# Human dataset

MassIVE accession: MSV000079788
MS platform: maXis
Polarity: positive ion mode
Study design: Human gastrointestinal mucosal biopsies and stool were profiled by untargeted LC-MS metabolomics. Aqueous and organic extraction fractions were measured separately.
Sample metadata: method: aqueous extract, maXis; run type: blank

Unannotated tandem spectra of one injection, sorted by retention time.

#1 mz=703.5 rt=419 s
tall (above 33% of base peak): 703.5
short (below 8%): 703.4, 701.4, 700.9, 700.4, 700.1, 699.9, 699.4, 431.2, 375.2, 331.2, 317.2, 273.2, 257.2, 250.2, 221.1, 215.2, 199.2, 191.1, 177.1, 166.1, 147.1, 146.1, 141.2, 133.1, 124.1, 117.1, 103.1

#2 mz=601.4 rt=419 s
tall (above 33% of base peak): 601.4
short (below 8%): 601.7, 599.4, 599.4, 599.3, 598.9, 563.3, 499.3, 489.3, 469.3, 443.3, 345.2, 343.2, 249.0, 233.2, 221.1, 199.1, 182.1, 177.1, 165.1, 157.1, 151.1, 146.1, 144.1, 141.2, 133.1, 117.1, 103.1

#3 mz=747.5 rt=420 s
tall (above 33% of base peak): 747.5
medium (8-33%): 747.8, 747.4, 745.5, 745.4, 177.1, 133.1
short (below 8%): 744.5, 744.5, 743.9, 387.2, 331.2, 294.2, 221.1, 221.1, 199.2, 199.1, 191.1, 178.1, 175.1, 166.1, 147.1, 144.1, 141.2, 124.1, 117.1, 103.1, 101.0

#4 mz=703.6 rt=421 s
tall (above 33% of base peak): 703.6
medium (8-33%): 700.6, 700.1
short (below 8%): 703.9, 701.6, 701.6, 701.1, 699.6, 683.5, 633.5, 503.4, 389.3, 359.3, 343.3, 331.3, 330.3, 250.2, 221.2, 215.2, 213.1, 199.2, 188.1, 177.1, 171.2, 161.1, 141.2, 133.1, 117.1

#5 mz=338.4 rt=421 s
tall (above 33% of base peak): 338.4, 296.4, 177.2, 163.2, 149.2, 135.1, 128.1, 109.1, 107.1, 100.1, 97.1
medium (8-33%): 321.4, 304.4, 303.3, 279.3, 212.2, 205.2, 181.2, 153.1, 150.2, 142.1, 125.2, 125.1, 121.1, 114.1, 97.1, 95.1, 93.1

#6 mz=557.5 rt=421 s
tall (above 33% of base peak): 557.5
short (below 8%): 557.8, 557.6, 555.5, 554.5, 479.4, 445.3, 331.3, 305.1, 273.2, 265.7, 255.2, 204.1, 191.0, 178.1, 176.1, 158.1, 144.6, 139.1, 133.1

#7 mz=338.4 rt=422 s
tall (above 33% of base peak): 338.4, 321.4, 303.3, 296.4, 191.2, 184.2, 177.2, 170.2, 163.2, 153.2, 149.2, 139.1, 135.1, 121.1, 114.1, 111.1, 109.1, 107.1, 100.1, 97.1, 97.1
medium (8-33%): 282.3, 240.3, 212.2, 142.1, 125.1, 123.1, 99.1

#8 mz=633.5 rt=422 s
tall (above 33% of base peak): 633.5
short (below 8%): 633.9, 633.4, 631.6, 630.5, 630.2, 629.8, 621.5, 505.4, 447.4, 447.3, 431.3, 403.3, 331.3, 257.3, 219.2, 199.2, 199.1, 177.1, 175.2, 171.2, 153.1, 144.1, 141.2, 133.1, 124.1, 117.1, 102.1

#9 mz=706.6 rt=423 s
tall (above 33% of base peak): 706.6, 703.6
medium (8-33%): 704.6, 703.6
short (below 8%): 706.9, 704.6, 704.2, 703.9, 703.2, 702.9, 683.9, 683.6, 375.3, 331.3, 317.2, 279.2, 273.3, 221.2, 199.1, 177.1, 175.2, 166.1, 146.1, 141.2, 133.1, 131.1, 117.1, 102.1

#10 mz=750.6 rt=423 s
tall (above 33% of base peak): 750.6
medium (8-33%): 748.7, 747.7, 747.6, 747.3, 746.9
short (below 8%): 750.9, 748.3, 747.9, 732.3, 684.6, 623.5, 433.3, 317.2, 303.2, 301.3, 301.3, 272.2, 257.3, 254.2, 243.2, 233.2, 221.2, 177.1, 158.1, 146.1, 141.2, 133.1

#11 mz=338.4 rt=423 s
tall (above 33% of base peak): 338.4, 321.3, 303.3, 296.4, 163.2, 149.1, 142.1, 139.1, 135.1, 125.1, 121.1, 114.1, 111.1, 109.1, 107.1, 100.1, 95.1
medium (8-33%): 209.2, 205.2, 198.2, 184.2, 156.2, 153.1, 128.1, 111.1, 97.1, 97.1, 93.1

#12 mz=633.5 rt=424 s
tall (above 33% of base peak): 633.5
short (below 8%): 633.8, 631.5, 631.2, 630.8, 630.1, 621.5, 599.4, 564.4, 431.3, 403.3, 401.3, 389.2, 359.2, 333.2, 315.2, 313.2, 265.1, 257.3, 249.1, 215.2, 199.2, 191.1, 177.1, 166.1, 144.1, 133.1, 117.1

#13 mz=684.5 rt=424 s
tall (above 33% of base peak): 684.5
medium (8-33%): 684.2
short (below 8%): 684.8, 684.7, 684.3, 682.9, 682.5, 682.2, 682.0, 681.5, 679.5, 402.3, 400.3, 373.2, 287.2, 243.3, 228.2, 199.2, 185.2, 177.1, 175.1, 171.2, 146.1, 144.1, 141.2, 133.1, 124.1, 117.1

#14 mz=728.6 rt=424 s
tall (above 33% of base peak): 728.6
short (below 8%): 726.6, 725.6, 684.2, 683.8, 507.3, 447.3, 417.3, 403.3, 395.4, 331.2, 317.2, 308.3, 294.2, 279.2, 272.2, 264.2, 215.2, 199.1, 177.1, 166.1, 157.2, 144.1, 141.2, 133.1, 117.1, 103.1, 102.1

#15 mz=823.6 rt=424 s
tall (above 33% of base peak): 823.6
medium (8-33%): 821.6
short (below 8%): 823.3, 820.7, 819.7, 787.1, 786.6, 781.3, 780.9, 766.6, 758.1, 757.6, 653.4, 417.3, 359.2, 356.2, 303.2, 301.2, 294.2, 279.2, 272.2, 250.2, 228.2, 221.2, 177.1, 141.2, 133.1, 117.1

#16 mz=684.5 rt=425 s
tall (above 33% of base peak): 684.5
medium (8-33%): 682.5
short (below 8%): 684.8, 684.1, 682.8, 682.1, 679.4, 650.4, 640.1, 639.7, 639.4, 447.3, 433.2, 417.2, 331.2, 228.2, 215.2, 199.2, 199.1, 188.1, 185.2, 177.1, 175.1, 166.1, 147.1, 141.2, 133.1, 117.1

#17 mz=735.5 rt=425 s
tall (above 33% of base peak): 735.5
medium (8-33%): 732.8, 732.5, 732.1
short (below 8%): 734.0, 733.8, 733.5, 733.1, 731.8, 688.4, 688.1, 447.3, 331.2, 303.2, 257.2, 221.7, 221.2, 221.1, 215.2, 199.1, 188.1, 177.1, 171.2, 144.1, 141.2, 133.1, 117.1, 103.1

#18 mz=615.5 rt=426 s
tall (above 33% of base peak): 615.5
medium (8-33%): 615.4, 612.4, 611.9
short (below 8%): 615.7, 615.6, 613.9, 613.5, 613.5, 613.4, 612.9, 611.4, 591.0, 590.7, 582.4, 571.7, 505.3, 331.2, 279.2, 265.2, 199.1, 173.1, 164.1, 158.1, 151.1, 144.1, 133.1, 117.1

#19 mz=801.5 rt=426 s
tall (above 33% of base peak): 801.5
short (below 8%): 801.6, 801.4, 801.2, 799.6, 799.2, 736.5, 736.0, 735.5, 667.4, 609.3, 361.2, 317.2, 316.2, 309.7, 272.2, 257.2, 257.2, 229.2, 199.2, 199.1, 177.1, 175.1, 173.1, 147.1, 141.2, 133.1, 117.1

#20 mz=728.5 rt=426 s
tall (above 33% of base peak): 728.5
medium (8-33%): 177.1, 141.2
short (below 8%): 726.8, 726.5, 704.1, 694.4, 679.5, 663.0, 662.5, 403.2, 389.2, 345.2, 323.2, 301.2, 259.2, 257.2, 221.1, 215.2, 205.1, 199.2, 175.1, 157.2, 147.1, 144.1, 133.1, 117.1, 103.1

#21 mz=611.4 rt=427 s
tall (above 33% of base peak): 611.4
short (below 8%): 611.5, 611.0, 609.7, 609.4, 347.2, 255.2, 227.1, 216.2, 215.2, 205.1, 177.1, 171.2, 141.2, 133.1

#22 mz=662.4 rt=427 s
tall (above 33% of base peak): 662.4
medium (8-33%): 660.5, 659.5
short (below 8%): 662.8, 662.5, 660.4, 659.7, 659.1, 658.7, 640.1, 639.7, 639.4, 621.4, 605.7, 453.3, 257.2, 229.2, 215.2, 213.1, 199.1, 191.1, 177.1, 175.1, 166.1, 147.1, 141.2, 133.1, 117.1

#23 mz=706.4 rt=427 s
tall (above 33% of base peak): 706.4
medium (8-33%): 704.5, 703.8, 703.5, 703.4, 703.1, 702.8
short (below 8%): 706.8, 706.6, 706.1, 704.1, 659.1, 431.2, 229.2, 207.0, 199.1, 191.1, 177.1, 175.1, 161.1, 157.1, 151.1, 147.1, 144.1, 141.2, 133.1, 117.1, 102.1

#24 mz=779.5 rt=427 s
tall (above 33% of base peak): 779.5
short (below 8%): 779.8, 779.6, 777.5, 776.5, 714.5, 713.5, 623.3, 566.3, 401.2, 395.3, 387.2, 373.2, 331.2, 272.2, 257.7, 243.2, 215.2, 205.1, 199.2, 177.1, 175.1, 147.1, 144.1, 141.2, 133.1, 117.1, 101.1

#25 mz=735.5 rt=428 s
tall (above 33% of base peak): 735.5
medium (8-33%): 733.5
short (below 8%): 732.8, 732.4, 732.1, 731.8, 688.8, 688.4, 688.1, 373.2, 367.2, 315.2, 303.2, 257.2, 243.2, 213.1, 210.1, 204.1, 199.2, 188.1, 177.1, 175.1, 166.1, 151.1, 141.2, 133.1, 129.1, 117.1

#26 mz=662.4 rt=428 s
tall (above 33% of base peak): 662.4
short (below 8%): 662.7, 662.6, 660.5, 659.7, 659.5, 659.4, 659.1, 640.4, 640.1, 639.7, 639.4, 621.4, 614.7, 610.0, 359.2, 265.2, 243.2, 229.2, 228.2, 199.2, 191.1, 188.1, 177.1, 166.1, 141.2, 133.1, 103.1

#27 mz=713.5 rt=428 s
tall (above 33% of base peak): 713.5
short (below 8%): 713.8, 713.5, 713.1, 711.8, 711.4, 710.8, 688.8, 688.4, 688.1, 387.2, 233.2, 215.2, 213.1, 199.2, 199.1, 191.1, 177.1, 175.1, 168.1, 161.1, 157.2, 147.1, 146.1, 141.2, 133.1, 117.1, 102.1

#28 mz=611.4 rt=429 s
tall (above 33% of base peak): 611.4
medium (8-33%): 611.5
short (below 8%): 611.7, 611.0, 609.7, 609.5, 609.4, 608.5, 591.0, 563.3, 403.2, 250.2, 221.2, 191.1, 191.0, 177.1, 175.1, 159.0, 144.1, 141.2, 133.1, 117.1

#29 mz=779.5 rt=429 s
tall (above 33% of base peak): 779.5
short (below 8%): 779.8, 779.6, 777.5, 776.5, 737.1, 714.0, 713.5, 563.3, 499.3, 475.3, 431.2, 387.2, 331.2, 279.7, 279.2, 257.2, 228.2, 199.2, 199.1, 191.0, 177.1, 171.2, 151.1, 141.2, 134.1, 133.1, 117.1

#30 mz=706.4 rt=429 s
tall (above 33% of base peak): 706.5, 704.5, 703.5
medium (8-33%): 706.8, 703.4, 703.1, 702.8, 133.1
short (below 8%): 706.1, 704.1, 703.8, 389.2, 233.2, 144.1
